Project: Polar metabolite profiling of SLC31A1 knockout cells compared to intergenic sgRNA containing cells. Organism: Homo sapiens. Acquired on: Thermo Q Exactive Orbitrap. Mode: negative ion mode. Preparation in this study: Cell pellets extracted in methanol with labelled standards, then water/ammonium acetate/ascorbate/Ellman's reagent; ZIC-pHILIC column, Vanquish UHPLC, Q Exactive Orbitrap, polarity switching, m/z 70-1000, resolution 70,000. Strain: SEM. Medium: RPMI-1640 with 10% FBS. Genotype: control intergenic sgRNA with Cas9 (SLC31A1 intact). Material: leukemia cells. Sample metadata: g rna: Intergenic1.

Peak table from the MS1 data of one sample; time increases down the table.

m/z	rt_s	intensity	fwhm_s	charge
456.940	418	1.2e5	8	-
606.053	418	1.2e5	16	-
143.071	418	1.1e5	21	-
106.996	420	1.1e6	14	-
217.035	420	5.7e5	16	-
174.041	420	4.3e5	10	-
154.014	420	1.9e5	28	-
156.030	420	1.7e5	17	-
124.994	420	1.7e5	39	-
198.063	420	1.6e5	10	-
417.950	420	1.1e5	14	-
243.023	420	9.3e4	19	-
377.073	421	9.7e5	12	1
274.481	421	2.4e5	6	-
237.061	421	1.3e5	14	-
294.179	421	1.2e5	54	-
205.035	422	6.8e5	9	-
522.877	422	2.7e5	10	-
438.948	422	2.0e5	12	-
179.996	422	1.7e5	21	-
296.476	422	1.5e5	17	-
359.974	422	1.2e5	15	-
125.007	422	1.1e5	17	-
110.025	422	1.1e5	34	-
835.911	422	1.0e5	15	-
387.821	423	8.3e5	10	-
389.819	423	4.4e5	12	-
215.838	423	2.5e5	10	-
391.994	423	2.3e5	12	-
262.065	423	2.1e5	14	-
578.964	423	1.9e5	9	-
525.009	423	1.4e5	8	-
94.030	423	1.4e5	13	-
200.018	423	1.1e5	13	-
330.015	424	9.4e5	7	-
288.922	424	3.1e5	7	-
431.064	424	2.2e5	9	-
161.002	424	1.6e5	8	-
516.925	424	1.2e5	10	-
554.984	424	1.1e5	5	-
217.836	424	9.2e4	7	-
341.964	424	8.5e4	10	-
166.051	424	8.5e4	39	-
122.085	425	1.4e6	5	-
245.011	425	8.3e5	7	-
158.014	425	5.4e5	7	-
359.043	425	3.3e5	9	-
660.957	425	3.1e5	13	-
442.959	425	2.9e5	7	-
244.014	425	2.7e5	8	-
113.035	425	2.0e5	9	-
426.999	425	1.8e5	5	-
363.038	425	1.7e5	12	-
316.739	425	1.3e5	5	-
420.937	425	1.3e5	10	-
227.202	425	9.7e4	46	-
178.983	425	9.2e4	6	-
96.993	425	8.5e4	8	-
148.994	427	9.7e5	28	-
305.032	427	5.3e5	10	1
342.960	427	3.9e5	12	-
360.971	427	3.5e5	16	-
157.025	427	2.5e5	9	-
198.060	427	1.7e5	12	-
527.007	427	1.7e5	14	-
333.028	427	1.4e5	10	-
252.486	427	8.8e4	7	-
274.018	427	8.8e4	8	-
189.041	428	1.2e6	12	1
365.009	428	2.6e5	15	-
304.036	428	1.4e5	12	-
411.038	428	1.0e5	7	-
146.025	428	8.7e4	42	-
135.045	428	8.5e4	14	-
184.979	428	8.4e4	15	-
116.072	429	1.2e6	10	-
275.041	429	7.2e5	14	1
223.025	429	4.2e5	13	-
403.052	429	2.9e5	8	-
321.019	429	2.8e5	14	-
359.986	429	1.3e5	14	-
132.030	429	1.2e5	30	-
139.040	429	9.5e4	29	-
657.036	429	9.3e4	10	-
317.032	429	9.2e4	6	-
123.045	429	8.5e4	20	-
241.035	430	1.3e6	13	1
179.035	430	7.1e5	10	1
192.051	430	3.0e5	14	-
437.057	430	1.4e5	12	-
658.991	430	1.1e5	10	-
121.082	430	9.2e4	12	-
363.057	430	8.6e4	7	-
151.040	431	3.4e5	15	-
120.999	431	2.7e5	14	-
273.025	431	2.0e5	14	-
361.023	431	1.9e5	7	-
151.026	431	1.8e5	8	-
167.035	431	1.0e5	19	-
166.054	432	1.3e6	90	-
